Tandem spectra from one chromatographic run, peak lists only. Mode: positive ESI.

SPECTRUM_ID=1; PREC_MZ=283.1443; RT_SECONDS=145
| m/e | intensity |
| ---: | ---: |
| 281.1358 | 10000 |
| 259.0695 | 5000 |
| 265.1403 | 5000 |
| 239.7997 | 3845 |
| 240.1323 | 3845 |
| 241.1439 | 3462 |
| 269.0730 | 3462 |
| 154.0617 | 3333 |
| 137.0621 | 3205 |
| 263.1979 | 3205 |
//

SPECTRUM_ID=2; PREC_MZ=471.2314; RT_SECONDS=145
| m/e | intensity |
| ---: | ---: |
| 243.0844 | 10000 |
| 209.0775 | 8136 |
| 464.2172 | 6102 |
| 249.1093 | 5763 |
| 219.0590 | 4746 |
| 468.8593 | 4746 |
| 102.0586 | 4576 |
| 179.0712 | 4576 |
| 465.7391 | 4576 |
| 468.7862 | 4407 |
//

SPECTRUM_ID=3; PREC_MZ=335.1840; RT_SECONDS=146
| m/e | intensity |
| ---: | ---: |
| 120.0802 | 10000 |
| 149.0602 | 8611 |
| 171.1138 | 4809 |
| 218.0831 | 3924 |
| 95.0878 | 3799 |
| 106.0361 | 3670 |
| 181.0116 | 3670 |
| 284.8493 | 3670 |
| 271.1039 | 3417 |
| 121.0392 | 3292 |
//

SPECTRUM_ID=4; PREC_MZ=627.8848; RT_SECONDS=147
| m/e | intensity |
| ---: | ---: |
| 283.1527 | 10000 |
| 221.0760 | 4356 |
| 110.0727 | 4176 |
| 480.2247 | 4135 |
| 579.2890 | 4000 |
| 365.1914 | 3869 |
| 411.7064 | 3512 |
| 366.1381 | 3067 |
| 461.2415 | 2934 |
| 129.0654 | 2799 |
//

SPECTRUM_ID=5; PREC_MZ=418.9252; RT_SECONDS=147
| m/e | intensity |
| ---: | ---: |
| 106.0497 | 10000 |
| 412.8794 | 9873 |
| 221.0768 | 8633 |
| 413.2105 | 7310 |
| 129.0997 | 4146 |
| 253.0929 | 4016 |
| 334.1504 | 3760 |
| 110.0709 | 2991 |
| 254.0970 | 2522 |
| 383.8717 | 2435 |
//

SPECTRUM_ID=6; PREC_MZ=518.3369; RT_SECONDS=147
| m/e | intensity |
| ---: | ---: |
| 512.2872 | 10000 |
| 237.1347 | 8885 |
| 265.1454 | 7963 |
| 337.1033 | 7219 |
| 253.0892 | 5926 |
| 283.1531 | 5926 |
| 508.2808 | 5926 |
| 334.1559 | 5182 |
| 516.7961 | 5182 |
| 140.1447 | 5000 |
//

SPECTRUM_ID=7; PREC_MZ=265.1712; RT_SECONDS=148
| m/e | intensity |
| ---: | ---: |
| 193.0857 | 10000 |
| 129.0683 | 5453 |
| 187.1111 | 5453 |
| 115.0525 | 4849 |
| 159.1126 | 4788 |
| 229.1200 | 4061 |
| 147.0816 | 3878 |
| 105.0687 | 3698 |
| 111.0445 | 3392 |
| 145.0669 | 3273 |
//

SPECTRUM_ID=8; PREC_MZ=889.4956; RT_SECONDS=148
| m/e | intensity |
| ---: | ---: |
| 265.1423 | 10000 |
| 445.2063 | 2642 |
| 266.1468 | 1698 |
| 187.1102 | 1289 |
| 247.1342 | 1195 |
| 299.1342 | 1163 |
| 229.1180 | 1100 |
| 580.1539 | 1100 |
| 283.1541 | 944 |
| 739.9944 | 944 |
//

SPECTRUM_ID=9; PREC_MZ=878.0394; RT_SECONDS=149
| m/e | intensity |
| ---: | ---: |
| 662.3373 | 10000 |
| 825.4199 | 10000 |
| 768.4039 | 9289 |
| 825.9319 | 9289 |
| 767.9108 | 9109 |
| 652.8313 | 8218 |
| 661.8403 | 7147 |
| 343.2153 | 6251 |
| 550.1527 | 6251 |
| 768.9612 | 6251 |
//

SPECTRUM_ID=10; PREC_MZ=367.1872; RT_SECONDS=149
| m/e | intensity |
| ---: | ---: |
| 365.1361 | 10000 |
| 349.1376 | 942 |
| 243.1005 | 569 |
| 350.1474 | 530 |
//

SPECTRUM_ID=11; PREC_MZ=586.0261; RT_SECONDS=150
| m/e | intensity |
| ---: | ---: |
| 129.1024 | 10000 |
| 352.1648 | 8357 |
| 181.0576 | 7539 |
| 116.0707 | 7212 |
| 579.9814 | 7212 |
| 584.3336 | 6885 |
| 267.1512 | 6063 |
| 583.7990 | 6063 |
| 337.1048 | 5900 |
| 189.0871 | 5573 |
//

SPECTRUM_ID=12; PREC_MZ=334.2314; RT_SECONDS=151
| m/e | intensity |
| ---: | ---: |
| 160.1327 | 10000 |
| 149.0597 | 6978 |
| 247.1655 | 5176 |
| 147.0765 | 3535 |
| 175.0709 | 3254 |
| 105.0326 | 2717 |
| 173.1289 | 1733 |
| 219.1321 | 1428 |
| 230.1567 | 1335 |
| 229.1556 | 1265 |
//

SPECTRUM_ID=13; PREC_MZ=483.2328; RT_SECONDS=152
| m/e | intensity |
| ---: | ---: |
| 137.0599 | 10000 |
| 285.1135 | 7358 |
| 138.0596 | 6979 |
| 277.1231 | 6604 |
| 338.1057 | 6413 |
| 481.2421 | 6413 |
| 376.2125 | 6038 |
| 400.7282 | 5472 |
| 318.1932 | 5281 |
| 440.4596 | 5281 |
//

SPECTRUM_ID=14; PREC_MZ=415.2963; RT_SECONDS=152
| m/e | intensity |
| ---: | ---: |
| 133.0859 | 10000 |
| 177.1120 | 3347 |
| 221.1406 | 2084 |
| 371.2291 | 1530 |
| 233.0827 | 1263 |
| 175.0918 | 931 |
| 283.1778 | 865 |
| 265.1650 | 754 |
| 315.0936 | 710 |
| 327.1985 | 643 |
//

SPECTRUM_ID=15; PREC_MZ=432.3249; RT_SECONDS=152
| m/e | intensity |
| ---: | ---: |
| 415.2545 | 10000 |
| 133.0854 | 3440 |
| 416.2575 | 2147 |
| 177.1131 | 1794 |
| 221.1379 | 969 |
| 327.2018 | 782 |
| 417.2609 | 683 |
| 371.2284 | 640 |
| 283.1719 | 608 |
//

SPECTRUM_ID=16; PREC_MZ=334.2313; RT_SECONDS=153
| m/e | intensity |
| ---: | ---: |
| 149.0596 | 10000 |
| 160.1324 | 5952 |
| 105.0342 | 5117 |
| 150.0630 | 2791 |
| 247.1673 | 2559 |
| 316.1855 | 2559 |
| 175.0736 | 2325 |
| 106.0363 | 1953 |
| 248.1733 | 1860 |
| 229.1556 | 1768 |
//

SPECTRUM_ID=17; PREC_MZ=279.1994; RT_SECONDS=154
| m/e | intensity |
| ---: | ---: |
| 120.0810 | 10000 |
| 166.0875 | 3718 |
| 103.0556 | 1984 |
| 104.0575 | 1859 |
| 121.0866 | 1736 |
| 231.1135 | 1611 |
| 260.0817 | 1570 |
| 233.0499 | 1240 |
| 163.1142 | 1116 |
| 236.0974 | 1116 |
//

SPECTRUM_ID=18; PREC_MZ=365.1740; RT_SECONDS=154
| m/e | intensity |
| ---: | ---: |
| 234.1238 | 10000 |
| 150.0645 | 2033 |
| 235.1256 | 1705 |
| 243.1003 | 1671 |
| 244.1013 | 1574 |
| 363.1993 | 1507 |
| 363.1566 | 1278 |
| 272.0836 | 951 |
| 121.0626 | 885 |
| 188.7864 | 852 |
//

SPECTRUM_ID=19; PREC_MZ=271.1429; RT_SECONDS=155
| m/e | intensity |
| ---: | ---: |
| 247.0235 | 10000 |
| 165.0676 | 9784 |
| 265.0382 | 9128 |
| 183.0789 | 6954 |
| 123.1171 | 6738 |
| 205.1393 | 6305 |
| 127.0545 | 6085 |
| 175.1142 | 6085 |
| 213.1175 | 6085 |
| 249.0590 | 6085 |
//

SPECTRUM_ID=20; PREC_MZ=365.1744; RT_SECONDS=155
| m/e | intensity |
| ---: | ---: |
| 234.1245 | 10000 |
| 363.2002 | 4257 |
| 363.1604 | 2426 |
| 197.0789 | 2178 |
| 150.0667 | 2128 |
| 235.1228 | 1980 |
| 345.1466 | 1832 |
| 349.1427 | 1832 |
| 268.1755 | 1485 |
| 284.1753 | 1436 |
//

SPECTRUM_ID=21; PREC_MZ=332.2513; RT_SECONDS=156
| m/e | intensity |
| ---: | ---: |
| 149.0604 | 10000 |
| 105.0341 | 3420 |
| 201.1192 | 1559 |
| 173.1277 | 1364 |
| 150.0666 | 1321 |
| 223.1653 | 931 |
| 106.0361 | 823 |
| 299.1997 | 671 |
| 151.0708 | 627 |
| 178.0814 | 627 |
//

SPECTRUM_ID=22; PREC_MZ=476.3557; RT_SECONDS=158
| m/e | intensity |
| ---: | ---: |
| 459.2802 | 10000 |
| 133.0861 | 2673 |
| 177.1124 | 2451 |
| 460.2833 | 2390 |
| 221.1369 | 1345 |
| 265.1624 | 779 |
| 415.2552 | 740 |
| 461.2860 | 670 |
| 283.1744 | 562 |
| 309.1886 | 409 |
//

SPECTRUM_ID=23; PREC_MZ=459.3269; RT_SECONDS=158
| m/e | intensity |
| ---: | ---: |
| 133.0853 | 10000 |
| 177.1104 | 7798 |
| 221.1394 | 2446 |
| 265.1593 | 2141 |
| 415.2406 | 1743 |
| 371.2242 | 1682 |
| 283.1699 | 1652 |
| 178.1103 | 1315 |
| 327.2036 | 1223 |
| 134.0897 | 1162 |
//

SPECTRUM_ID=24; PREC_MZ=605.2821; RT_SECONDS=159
| m/e | intensity |
| ---: | ---: |
| 365.1377 | 10000 |
| 267.1584 | 9856 |
| 249.1113 | 9292 |
| 602.2176 | 8168 |
| 266.1454 | 6337 |
| 251.1192 | 6054 |
| 269.1314 | 5772 |
| 602.7147 | 5210 |
| 262.1107 | 4366 |
| 449.9400 | 4366 |
//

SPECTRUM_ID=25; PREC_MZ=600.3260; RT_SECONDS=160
| m/e | intensity |
| ---: | ---: |
| 249.1131 | 10000 |
| 267.1227 | 4758 |
| 250.1161 | 1759 |
| 268.1245 | 1027 |
| 187.0729 | 1000 |
| 205.0853 | 741 |
| 159.0783 | 554 |
| 252.1323 | 464 |
| 204.0802 | 438 |
| 173.0591 | 411 |
//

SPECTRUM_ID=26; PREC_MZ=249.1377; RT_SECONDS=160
| m/e | intensity |
| ---: | ---: |
| 187.0766 | 10000 |
| 159.0808 | 9879 |
| 189.0910 | 9535 |
| 115.0507 | 8135 |
| 231.1008 | 8135 |
| 160.0532 | 6977 |
| 199.0752 | 6860 |
| 204.0752 | 6744 |
| 116.0619 | 6628 |
| 128.0611 | 6163 |
//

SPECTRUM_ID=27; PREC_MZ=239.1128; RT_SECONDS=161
| m/e | intensity |
| ---: | ---: |
| 189.0875 | 10000 |
| 163.0725 | 5173 |
| 179.1122 | 4827 |
| 105.0391 | 4655 |
| 109.0600 | 4655 |
| 193.9515 | 4482 |
| 209.0276 | 4482 |
| 223.1334 | 4482 |
| 224.0633 | 4482 |
| 108.0182 | 4310 |
//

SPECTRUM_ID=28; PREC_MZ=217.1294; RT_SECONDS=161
| m/e | intensity |
| ---: | ---: |
| 173.0805 | 10000 |
| 155.0701 | 4912 |
| 111.0435 | 2988 |
| 174.0818 | 1797 |
| 199.0946 | 1353 |
| 115.0544 | 836 |
| 129.0524 | 712 |
| 105.0316 | 676 |
| 156.0736 | 659 |
| 113.0603 | 623 |
//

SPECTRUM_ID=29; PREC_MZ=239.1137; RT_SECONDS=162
| m/e | intensity |
| ---: | ---: |
| 219.0986 | 10000 |
| 237.0871 | 7461 |
| 105.0346 | 6348 |
| 237.1531 | 5239 |
| 161.1094 | 4761 |
| 163.0725 | 4761 |
| 175.0721 | 4761 |
| 173.1387 | 4602 |
| 199.0600 | 4602 |
| 220.1045 | 4602 |
//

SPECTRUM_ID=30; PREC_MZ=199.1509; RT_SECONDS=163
| m/e | intensity |
| ---: | ---: |
| 141.0534 | 10000 |
| 197.1173 | 8400 |
| 181.0842 | 8002 |
| 157.9980 | 7003 |
| 153.0910 | 6203 |
| 184.1441 | 5999 |
| 139.0548 | 5800 |
| 162.0597 | 5800 |
| 176.0733 | 5400 |
| 176.9819 | 5400 |
//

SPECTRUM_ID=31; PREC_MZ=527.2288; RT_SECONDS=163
| m/e | intensity |
| ---: | ---: |
| 525.2885 | 10000 |
| 181.0507 | 1121 |
//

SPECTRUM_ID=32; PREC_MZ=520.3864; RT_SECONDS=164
| m/e | intensity |
| ---: | ---: |
| 503.3061 | 10000 |
| 133.0861 | 3796 |
| 504.3102 | 2988 |
| 177.1123 | 2964 |
| 221.1372 | 1388 |
| 309.1924 | 868 |
| 505.3131 | 807 |
| 265.1663 | 617 |
| 459.2856 | 581 |
| 239.1508 | 403 |
//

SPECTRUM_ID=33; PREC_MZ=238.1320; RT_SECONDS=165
| m/e | intensity |
| ---: | ---: |
| 120.0812 | 10000 |
| 192.1021 | 6470 |
| 166.0860 | 2344 |
| 103.0538 | 1454 |
| 121.0841 | 974 |
| 193.1049 | 703 |
//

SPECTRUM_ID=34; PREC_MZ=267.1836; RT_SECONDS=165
| m/e | intensity |
| ---: | ---: |
| 265.1397 | 10000 |
| 265.1084 | 7691 |
| 141.0028 | 2393 |
| 143.0927 | 2222 |
| 205.0198 | 2222 |
| 111.0456 | 2136 |
| 113.0364 | 2136 |
| 133.1567 | 2136 |
| 119.0867 | 2051 |
| 149.0575 | 2051 |
//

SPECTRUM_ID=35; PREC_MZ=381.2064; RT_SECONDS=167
| m/e | intensity |
| ---: | ---: |
| 363.1545 | 10000 |
| 121.0393 | 6860 |
| 365.1737 | 2500 |
| 379.1822 | 2500 |
| 321.1113 | 2307 |
| 319.1157 | 2051 |
| 319.1630 | 1987 |
| 378.2104 | 1987 |
| 227.1510 | 1923 |
| 361.1982 | 1731 |
//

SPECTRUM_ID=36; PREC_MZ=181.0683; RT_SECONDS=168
| m/e | intensity |
| ---: | ---: |
| 153.0549 | 10000 |
| 171.0634 | 4462 |
| 138.0282 | 4298 |
| 123.0070 | 3388 |
| 110.0350 | 3141 |
| 155.1073 | 2809 |
| 137.0156 | 2563 |
| 161.0060 | 2480 |
| 125.0469 | 2314 |
| 152.0767 | 2231 |
//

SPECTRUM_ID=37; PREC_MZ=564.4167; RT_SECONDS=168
| m/e | intensity |
| ---: | ---: |
| 547.3321 | 10000 |
| 548.3355 | 1995 |
| 133.0860 | 1725 |
| 177.1108 | 1455 |
| 549.3386 | 867 |
| 337.1026 | 761 |
| 283.1728 | 684 |
| 503.3058 | 607 |
| 221.1388 | 578 |
| 265.1656 | 482 |
//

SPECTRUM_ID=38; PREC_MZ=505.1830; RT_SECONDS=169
| m/e | intensity |
| ---: | ---: |
| 502.1210 | 10000 |
| 209.1532 | 9154 |
| 283.1489 | 6438 |
| 181.0492 | 6101 |
| 337.1153 | 5763 |
| 273.0281 | 5592 |
| 91.0563 | 5086 |
| 138.0292 | 4405 |
| 232.0646 | 4237 |
| 243.0712 | 4237 |
//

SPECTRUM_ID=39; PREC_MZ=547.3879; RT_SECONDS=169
| m/e | intensity |
| ---: | ---: |
| 133.0862 | 10000 |
| 177.1112 | 8131 |
| 221.1369 | 2151 |
| 503.3052 | 1899 |
| 283.1695 | 1804 |
| 265.1656 | 1550 |
| 205.1009 | 1266 |
| 134.0910 | 1234 |
| 459.2748 | 1202 |
| 187.0720 | 1171 |
//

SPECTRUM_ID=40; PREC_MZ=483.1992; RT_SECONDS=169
| m/e | intensity |
| ---: | ---: |
| 181.0499 | 10000 |
| 182.0500 | 3032 |
| 199.0582 | 2252 |
| 325.0979 | 1561 |
| 153.0564 | 1321 |
| 110.0343 | 1141 |
| 313.0860 | 1141 |
| 207.0587 | 1111 |
| 231.0647 | 1111 |
| 343.0999 | 1081 |
//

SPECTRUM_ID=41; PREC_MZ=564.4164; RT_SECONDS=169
| m/e | intensity |
| ---: | ---: |
| 547.3340 | 10000 |
| 337.1013 | 4257 |
| 548.3320 | 4080 |
| 221.1377 | 3510 |
| 365.1356 | 2677 |
| 133.0855 | 2588 |
| 265.1742 | 2588 |
| 177.1132 | 2062 |
| 307.1566 | 1887 |
| 166.0875 | 1711 |
//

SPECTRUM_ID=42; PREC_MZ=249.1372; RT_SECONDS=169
| m/e | intensity |
| ---: | ---: |
| 159.0801 | 10000 |
| 187.0737 | 9468 |
| 128.0637 | 6699 |
| 115.0516 | 6521 |
| 157.0667 | 6072 |
| 131.0854 | 5985 |
| 233.0841 | 5179 |
| 231.0994 | 5091 |
| 141.0712 | 4643 |
| 221.0824 | 4019 |
//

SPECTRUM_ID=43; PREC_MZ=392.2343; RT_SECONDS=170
| m/e | intensity |
| ---: | ---: |
| 260.1508 | 10000 |
| 261.1559 | 2749 |
| 172.0600 | 1798 |
| 188.0537 | 1178 |
| 189.0623 | 889 |
| 160.0629 | 826 |
| 173.0683 | 785 |
| 219.1051 | 764 |
| 162.0546 | 744 |
| 132.1012 | 661 |
//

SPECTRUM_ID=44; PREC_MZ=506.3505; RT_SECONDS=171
| m/e | intensity |
| ---: | ---: |
| 453.2512 | 10000 |
| 147.0468 | 4358 |
| 454.2535 | 3289 |
| 191.0730 | 2871 |
| 235.1010 | 2737 |
| 411.2023 | 1903 |
| 279.1245 | 1603 |
| 145.0678 | 1570 |
| 103.0214 | 1385 |
| 323.1486 | 1135 |
//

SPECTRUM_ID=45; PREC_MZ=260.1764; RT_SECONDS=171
| m/e | intensity |
| ---: | ---: |
| 160.0620 | 10000 |
| 227.1237 | 7892 |
| 171.1000 | 6975 |
| 245.1373 | 6317 |
| 189.0651 | 5525 |
| 207.1363 | 4867 |
| 209.1511 | 4867 |
| 125.0955 | 4737 |
| 188.0567 | 4079 |
| 150.0436 | 3683 |
//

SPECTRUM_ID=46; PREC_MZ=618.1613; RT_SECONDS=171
| m/e | intensity |
| ---: | ---: |
| 129.1030 | 10000 |
| 307.1501 | 9812 |
| 337.1086 | 4715 |
| 212.0913 | 3586 |
| 338.1106 | 3395 |
| 365.1342 | 3395 |
| 226.1164 | 3301 |
| 577.2792 | 3207 |
| 247.1279 | 3113 |
| 181.0523 | 3018 |
//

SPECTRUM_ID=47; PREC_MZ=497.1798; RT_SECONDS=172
| m/e | intensity |
| ---: | ---: |
| 181.0497 | 10000 |
| 325.0927 | 1599 |
| 343.1033 | 1484 |
| 199.0599 | 1407 |
| 182.0542 | 896 |
| 337.1024 | 652 |
| 495.1863 | 602 |
| 153.0559 | 544 |
//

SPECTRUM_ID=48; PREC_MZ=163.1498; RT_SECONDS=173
| m/e | intensity |
| ---: | ---: |
| 107.0700 | 10000 |
| 101.0970 | 2788 |
| 105.0342 | 1726 |
| 102.1009 | 775 |
| 144.0504 | 730 |
| 130.0299 | 708 |
| 119.0043 | 686 |
| 119.0563 | 641 |
| 123.0792 | 575 |
| 129.0501 | 553 |
//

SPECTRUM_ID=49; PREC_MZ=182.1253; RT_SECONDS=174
| m/e | intensity |
| ---: | ---: |
| 163.1331 | 10000 |
| 107.0704 | 1584 |
| 164.1365 | 1155 |
| 154.0756 | 552 |
//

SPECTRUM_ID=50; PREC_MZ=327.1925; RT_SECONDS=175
| m/e | intensity |
| ---: | ---: |
| 163.1318 | 10000 |
| 107.0690 | 2581 |
| 137.0590 | 1410 |
| 163.0786 | 889 |
| 164.1353 | 868 |
| 301.1371 | 868 |
| 295.1364 | 825 |
| 267.2681 | 737 |
| 285.2736 | 716 |
| 190.1247 | 694 |
//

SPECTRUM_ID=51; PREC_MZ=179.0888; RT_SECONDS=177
| m/e | intensity |
| ---: | ---: |
| 147.0444 | 10000 |
| 161.0588 | 5713 |
| 107.0705 | 4753 |
| 163.1332 | 3765 |
| 107.0498 | 2197 |
| 148.0472 | 1896 |
| 136.0507 | 1731 |
| 118.0402 | 1511 |
| 162.0661 | 1318 |
| 164.1390 | 1208 |
//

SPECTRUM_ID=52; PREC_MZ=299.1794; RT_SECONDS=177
| m/e | intensity |
| ---: | ---: |
| 135.0804 | 10000 |
| 129.0531 | 5010 |
| 147.0649 | 2864 |
| 111.0443 | 2761 |
| 165.0738 | 2720 |
| 107.0851 | 2147 |
| 136.0839 | 1759 |
| 105.0699 | 1186 |
| 257.2445 | 1125 |
| 119.0859 | 1104 |
//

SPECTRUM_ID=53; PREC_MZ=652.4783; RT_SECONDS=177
| m/e | intensity |
| ---: | ---: |
| 337.1046 | 10000 |
| 635.3860 | 9238 |
| 636.3903 | 4569 |
| 338.1083 | 2564 |
| 177.1120 | 1827 |
| 221.1371 | 1776 |
| 133.0869 | 1548 |
| 637.3918 | 1370 |
| 591.3525 | 1193 |
| 393.1873 | 1066 |
//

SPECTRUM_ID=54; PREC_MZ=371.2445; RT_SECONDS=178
| m/e | intensity |
| ---: | ---: |
| 191.1417 | 10000 |
| 133.1011 | 9043 |
| 137.0969 | 5322 |
| 209.1534 | 4268 |
| 135.0791 | 2637 |
| 149.1317 | 1655 |
| 121.1011 | 1487 |
| 107.0851 | 1415 |
| 138.1038 | 1367 |
| 170.1408 | 1295 |
//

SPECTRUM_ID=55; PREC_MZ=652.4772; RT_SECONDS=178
| m/e | intensity |
| ---: | ---: |
| 337.1047 | 10000 |
| 338.1080 | 2649 |
| 635.3828 | 2598 |
| 365.1329 | 1562 |
| 120.0803 | 1223 |
| 153.0566 | 900 |
| 133.0907 | 866 |
| 636.4018 | 815 |
| 594.6431 | 798 |
| 175.0968 | 781 |
//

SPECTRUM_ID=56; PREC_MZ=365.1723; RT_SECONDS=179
| m/e | intensity |
| ---: | ---: |
| 236.1394 | 10000 |
| 218.1281 | 4942 |
| 148.0503 | 3026 |
| 149.0560 | 2222 |
| 243.1023 | 1456 |
| 303.0948 | 1111 |
| 113.0618 | 1035 |
| 337.6652 | 1035 |
| 265.1045 | 996 |
| 127.0075 | 958 |
//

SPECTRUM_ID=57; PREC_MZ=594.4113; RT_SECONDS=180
| m/e | intensity |
| ---: | ---: |
| 265.1078 | 10000 |
| 541.2992 | 8489 |
| 205.0870 | 5704 |
| 401.1571 | 4824 |
| 167.0689 | 4014 |
| 235.0957 | 3732 |
| 217.0864 | 3170 |
| 147.0462 | 3100 |
| 173.0590 | 3064 |
| 279.1251 | 2852 |
//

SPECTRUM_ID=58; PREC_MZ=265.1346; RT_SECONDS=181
| m/e | intensity |
| ---: | ---: |
| 205.0859 | 10000 |
| 173.0599 | 8413 |
| 190.0618 | 4609 |
| 217.0846 | 4014 |
| 115.0541 | 2272 |
| 145.0637 | 2085 |
| 203.0696 | 1604 |
| 209.1165 | 1547 |
| 206.0892 | 1205 |
| 102.0464 | 1124 |
//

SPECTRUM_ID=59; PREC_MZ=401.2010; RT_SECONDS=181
| m/e | intensity |
| ---: | ---: |
| 383.1454 | 10000 |
| 272.1486 | 6255 |
| 217.0863 | 5483 |
| 167.0699 | 5352 |
| 331.1179 | 5186 |
| 291.1010 | 3311 |
| 330.1067 | 3076 |
| 351.1263 | 2910 |
| 264.0763 | 2842 |
| 247.0943 | 2710 |
//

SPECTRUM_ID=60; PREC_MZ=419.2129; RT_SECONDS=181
| m/e | intensity |
| ---: | ---: |
| 205.0853 | 10000 |
| 217.0854 | 4700 |
| 167.0698 | 3772 |
| 265.1071 | 3215 |
| 235.0954 | 3125 |
| 173.0600 | 2983 |
| 145.0645 | 2766 |
| 190.0625 | 2554 |
| 330.1093 | 2421 |
| 383.1474 | 2209 |
//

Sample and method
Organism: Homo sapiens
Mass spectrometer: maXis
Material: skin swab
Data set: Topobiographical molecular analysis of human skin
